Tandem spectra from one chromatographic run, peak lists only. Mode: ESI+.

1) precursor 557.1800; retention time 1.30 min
557.185 : 100, 292.977 : 37, 139.041 : 29, 283.155 : 25, 123.045 : 14, 172.955 : 13, 329.091 : 12, 310.983 : 10, 444.458 : 8, 280.121 : 7

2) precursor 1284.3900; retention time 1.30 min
291.086 : 100, 139.039 : 48, 123.046 : 20, 165.057 : 13, 292.094 : 10, 1114.021 : 4, 1073.122 : 3, 405.357 : 3, 392.071 : 3, 410.100 : 3

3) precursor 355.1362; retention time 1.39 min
355.140 : 100, 250.084 : 23, 337.128 : 14, 181.051 : 9, 314.880 : 8, 308.905 : 5, 323.113 : 5, 167.072 : 5

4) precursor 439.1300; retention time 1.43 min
139.039 : 100, 289.070 : 59, 290.073 : 12, 137.024 : 11, 151.039 : 10, 127.039 : 9, 140.044 : 9, 307.079 : 7, 135.046 : 4, 111.045 : 3

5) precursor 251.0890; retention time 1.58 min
251.093 : 100, 208.073 : 17, 207.103 : 17, 153.091 : 14, 170.057 : 14, 135.081 : 14, 223.100 : 12, 125.096 : 12, 99.044 : 11, 193.086 : 11

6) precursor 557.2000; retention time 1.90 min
279.119 : 100, 281.139 : 81, 301.072 : 33, 281.104 : 23, 280.123 : 17, 279.090 : 9, 207.065 : 5, 302.075 : 4, 181.086 : 4, 181.050 : 3

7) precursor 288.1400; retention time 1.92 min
167.070 : 100, 163.075 : 49, 253.106 : 40, 195.102 : 36, 107.049 : 33, 213.112 : 30, 168.073 : 20, 235.096 : 18, 135.080 : 16, 125.060 : 16

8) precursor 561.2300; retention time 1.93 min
283.150 : 100, 283.120 : 21, 284.153 : 17, 265.140 : 11, 301.072 : 5, 284.123 : 4, 283.087 : 3, 281.140 : 3, 365.123 : 3, 282.138 : 2

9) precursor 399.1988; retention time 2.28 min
399.204 : 100, 99.044 : 18, 167.070 : 15, 381.195 : 15, 330.108 : 14, 95.049 : 14, 109.065 : 11, 123.080 : 10, 315.090 : 10, 125.061 : 9

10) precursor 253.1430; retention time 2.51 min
253.141 : 100, 209.117 : 27, 154.086 : 27, 109.065 : 25, 125.060 : 23, 175.112 : 20, 135.080 : 20, 107.085 : 19, 235.132 : 18, 95.085 : 17

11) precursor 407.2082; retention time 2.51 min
407.208 : 100, 167.070 : 8, 181.049 : 7, 99.044 : 7, 391.213 : 7, 95.049 : 7, 389.195 : 6, 191.070 : 6, 179.070 : 6, 153.091 : 6

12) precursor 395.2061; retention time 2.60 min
395.211 : 100, 251.125 : 11, 99.044 : 10, 137.060 : 9, 167.070 : 9, 125.096 : 8, 109.065 : 8, 123.080 : 7, 95.049 : 6, 71.049 : 6

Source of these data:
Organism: Homo sapiens
MS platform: Q Exactive
Preparation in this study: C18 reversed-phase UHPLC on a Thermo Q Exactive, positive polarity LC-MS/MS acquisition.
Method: C18 RP-UHPLC, positive mode, Q Exactive
Material: feces
Study: ONR HumanStudy
